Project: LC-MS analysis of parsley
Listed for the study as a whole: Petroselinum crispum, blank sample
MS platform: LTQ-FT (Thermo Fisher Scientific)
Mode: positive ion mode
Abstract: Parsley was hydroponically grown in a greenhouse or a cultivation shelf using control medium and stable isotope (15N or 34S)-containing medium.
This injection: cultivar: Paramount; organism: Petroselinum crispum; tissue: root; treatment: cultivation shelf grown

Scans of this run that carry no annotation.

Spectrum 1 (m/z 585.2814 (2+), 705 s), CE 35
381.5422 (268), 416.2245 (302), 440.4942 (410), 487.1026 (999), 488.0525 (299), 526.5638 (297), 567.9166 (706), 1131.9651 (352)

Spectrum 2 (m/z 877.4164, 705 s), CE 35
761.9175 (999)

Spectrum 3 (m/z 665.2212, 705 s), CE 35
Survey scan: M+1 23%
325.2228 (158), 519.9877 (999), 568.5527 (176)

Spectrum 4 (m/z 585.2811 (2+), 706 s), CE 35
322.8799 (313), 439.0361 (999), 470.2699 (550), 487.1901 (408), 567.8281 (454)

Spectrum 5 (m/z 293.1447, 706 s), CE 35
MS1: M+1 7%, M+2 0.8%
131.0811 (83), 146.9388 (999), 148.0957 (875), 173.8460 (55), 276.0010 (57)

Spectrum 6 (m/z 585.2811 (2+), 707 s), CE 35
272.6024 (674), 342.2943 (999), 439.1624 (614), 439.9410 (389), 487.2888 (985)

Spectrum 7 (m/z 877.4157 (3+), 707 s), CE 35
428.9147 (679), 761.0509 (999)

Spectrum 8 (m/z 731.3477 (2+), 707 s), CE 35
363.1261 (353), 585.1473 (508), 595.1027 (481), 633.1086 (999), 713.1583 (818)

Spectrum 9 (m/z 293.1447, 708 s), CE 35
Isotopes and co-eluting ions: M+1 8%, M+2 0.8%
129.9453 (50), 131.9755 (43), 146.9908 (999), 148.0421 (899), 234.9904 (43)

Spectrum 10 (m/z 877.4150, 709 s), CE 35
731.1215 (760), 792.9155 (999), 858.6596 (459)

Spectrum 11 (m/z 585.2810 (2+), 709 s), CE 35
336.2346 (326), 438.5218 (328), 439.3704 (999), 486.8463 (930), 487.6364 (692), 567.6795 (427)

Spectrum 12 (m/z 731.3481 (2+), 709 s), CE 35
584.9592 (999), 595.2139 (633)

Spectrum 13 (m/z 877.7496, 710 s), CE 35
712.8398 (999), 819.7195 (996)

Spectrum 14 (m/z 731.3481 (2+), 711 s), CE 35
303.2656 (500), 507.0702 (553), 524.8097 (781), 571.1203 (500), 572.9935 (947), 584.9356 (999), 614.9457 (566)

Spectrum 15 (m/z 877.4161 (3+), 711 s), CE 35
731.1884 (999), 759.8100 (713)

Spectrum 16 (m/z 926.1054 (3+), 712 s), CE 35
1194.9819 (999)

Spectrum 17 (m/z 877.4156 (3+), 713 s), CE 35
778.9884 (999)

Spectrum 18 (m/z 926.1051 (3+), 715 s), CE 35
925.9166 (999)

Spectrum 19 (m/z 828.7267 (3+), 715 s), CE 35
472.2079 (999), 709.7712 (709)

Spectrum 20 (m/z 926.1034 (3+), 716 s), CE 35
1163.3901 (999)

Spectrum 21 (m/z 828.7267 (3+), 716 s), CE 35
648.3815 (999), 682.1769 (322)

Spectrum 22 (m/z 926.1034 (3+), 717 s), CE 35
925.6467 (999)

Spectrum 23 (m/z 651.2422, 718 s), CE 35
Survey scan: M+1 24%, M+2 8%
392.4016 (293), 489.2609 (136), 505.0912 (999), 552.9954 (638)

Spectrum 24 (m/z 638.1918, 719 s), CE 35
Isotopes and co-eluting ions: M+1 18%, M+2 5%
346.2488 (127), 491.3843 (184), 492.0607 (999), 539.9276 (62)

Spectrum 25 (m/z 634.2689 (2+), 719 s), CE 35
310.3315 (299), 417.9996 (185), 436.0249 (207), 472.3774 (205), 476.9794 (184), 488.0992 (999), 488.9324 (318), 535.9490 (411), 616.0804 (926)

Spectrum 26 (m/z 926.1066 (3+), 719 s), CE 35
794.2821 (999), 1056.9530 (629)

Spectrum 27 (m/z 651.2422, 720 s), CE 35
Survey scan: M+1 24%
503.1686 (63), 503.9666 (112), 504.9666 (999), 506.9446 (63), 553.2332 (147), 567.4959 (112)

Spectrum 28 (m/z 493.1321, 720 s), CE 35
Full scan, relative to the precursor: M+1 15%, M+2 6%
346.0882 (158), 347.1037 (999)

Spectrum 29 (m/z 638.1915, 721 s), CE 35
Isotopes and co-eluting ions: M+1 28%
346.1846 (83), 476.2014 (49), 491.9879 (999), 534.4958 (50)

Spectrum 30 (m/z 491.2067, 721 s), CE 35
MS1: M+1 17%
294.0128 (783), 301.1422 (423), 355.4174 (501), 448.0994 (385), 473.3952 (999), 474.3684 (423)
